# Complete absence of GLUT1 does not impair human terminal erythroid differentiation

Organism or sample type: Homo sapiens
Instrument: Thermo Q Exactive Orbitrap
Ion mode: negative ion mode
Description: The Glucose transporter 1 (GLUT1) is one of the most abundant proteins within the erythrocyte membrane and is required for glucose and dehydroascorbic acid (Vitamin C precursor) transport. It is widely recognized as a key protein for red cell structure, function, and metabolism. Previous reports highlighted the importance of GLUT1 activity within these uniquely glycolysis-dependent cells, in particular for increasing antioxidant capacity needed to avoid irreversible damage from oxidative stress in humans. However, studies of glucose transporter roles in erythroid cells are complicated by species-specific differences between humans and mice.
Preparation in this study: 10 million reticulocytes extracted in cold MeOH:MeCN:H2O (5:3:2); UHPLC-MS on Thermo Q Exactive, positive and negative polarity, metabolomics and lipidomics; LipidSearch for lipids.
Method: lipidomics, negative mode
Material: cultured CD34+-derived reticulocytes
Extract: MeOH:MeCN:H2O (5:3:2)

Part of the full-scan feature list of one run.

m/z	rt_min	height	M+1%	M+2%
193.086	4.20	1.4e4	-	-
443.243	4.21	5.0e4	-	-
534.135	4.21	2.0e4	-	-
200.858	4.21	2.3e4	-	-
266.152	4.21	2.2e4	-	-
141.091	4.21	1.7e4	-	-
127.872	4.21	1.6e4	-	-
369.192	4.21	1.6e4	-	-
275.150	4.22	2.4e4	-	-
240.059	4.22	2.2e4	-	-
231.124	4.22	2.2e4	-	-
362.045	4.22	1.6e4	-	-
481.303	4.23	2.0e4	-	-
225.149	4.23	1.7e4	-	-
185.093	4.23	1.4e4	-	-
166.834	4.23	1.0e5	-	-
438.108	4.23	2.5e4	-	-
333.156	4.23	1.8e4	-	-
173.885	4.24	6.4e4	-	-
285.171	4.24	1.7e4	-	-
549.423	4.24	1.7e4	-	-
431.193	4.24	1.7e4	-	-
197.807	4.24	1.7e4	-	-
156.017	4.25	9.6e4	-	-
650.140	4.25	2.2e4	-	-
291.160	4.25	1.8e4	-	-
195.851	4.25	1.6e4	-	-
250.048	4.26	1.5e5	-	-
265.148	4.26	1.2e5	-	-
425.185	4.26	3.9e4	-	-
201.076	4.26	3.4e4	-	-
321.053	4.26	1.9e4	-	-
297.135	4.26	1.9e4	-	-
145.864	4.26	3.4e4	-	-
128.998	4.26	3.2e4	-	-
341.233	4.26	2.2e4	-	-
383.281	4.26	1.9e4	-	-
691.520	4.26	1.8e4	-	-
490.253	4.26	1.8e4	-	-
353.200	4.26	1.6e4	-	-
194.853	4.26	1.6e4	-	-
419.152	4.26	1.4e4	-	-
465.431	4.26	1.3e4	-	-
475.382	4.27	1.9e4	-	-
207.070	4.27	1.7e4	-	-
311.150	4.27	1.5e4	-	-
258.901	4.27	1.5e4	-	-
252.045	4.28	1.1e5	-	-
344.078	4.28	5.4e4	-	-
345.156	4.28	3.4e4	-	-
135.894	4.28	3.4e4	-	-
369.301	4.28	2.6e4	-	-
875.147	4.28	2.6e4	81	-
289.032	4.28	1.8e4	-	-
171.834	4.28	1.8e4	-	-
186.113	4.28	1.6e4	-	-
859.708	4.28	1.5e4	-	-
365.265	4.29	8.0e4	-	-
453.205	4.29	8.0e4	-	-
510.365	4.29	6.6e4	-	-
319.056	4.29	3.1e4	-	-
445.242	4.29	2.8e4	-	-
144.869	4.29	2.8e4	-	-
470.262	4.29	2.6e4	-	-
429.213	4.29	2.4e4	-	-
347.035	4.29	2.2e4	-	-
373.315	4.29	2.2e4	-	-
285.098	4.29	1.8e4	-	-
519.391	4.29	1.7e4	-	-
537.383	4.29	1.5e4	-	-
417.192	4.29	1.2e5	-	-
511.359	4.29	7.5e4	41	-
168.832	4.29	4.3e4	-	-
158.014	4.29	3.7e4	-	-
299.187	4.29	2.9e4	-	-
503.201	4.29	2.7e4	-	-
283.192	4.29	2.6e4	-	-
308.007	4.29	2.3e4	-	-
691.566	4.29	2.3e4	-	-
245.139	4.29	2.2e4	-	-
317.125	4.29	2.2e4	-	-
269.103	4.29	1.8e4	-	-
461.240	4.29	1.6e4	-	-
398.116	4.29	1.5e4	-	-
536.132	4.29	1.5e4	-	-
134.046	4.29	1.5e4	-	-
346.075	4.30	5.3e4	-	-
341.174	4.30	2.8e4	-	-
146.866	4.30	2.5e4	-	-
264.950	4.30	2.3e4	-	-
267.124	4.30	1.7e4	-	-
239.078	4.31	1.1e5	-	-
501.206	4.31	8.6e4	-	-
297.153	4.31	5.9e4	-	-
145.864	4.31	3.1e4	-	-
130.995	4.31	2.6e4	-	-
840.577	4.31	1.9e4	-	-
348.072	4.31	1.8e4	-	-
167.071	4.31	1.7e4	-	-
357.229	4.31	1.5e4	-	-
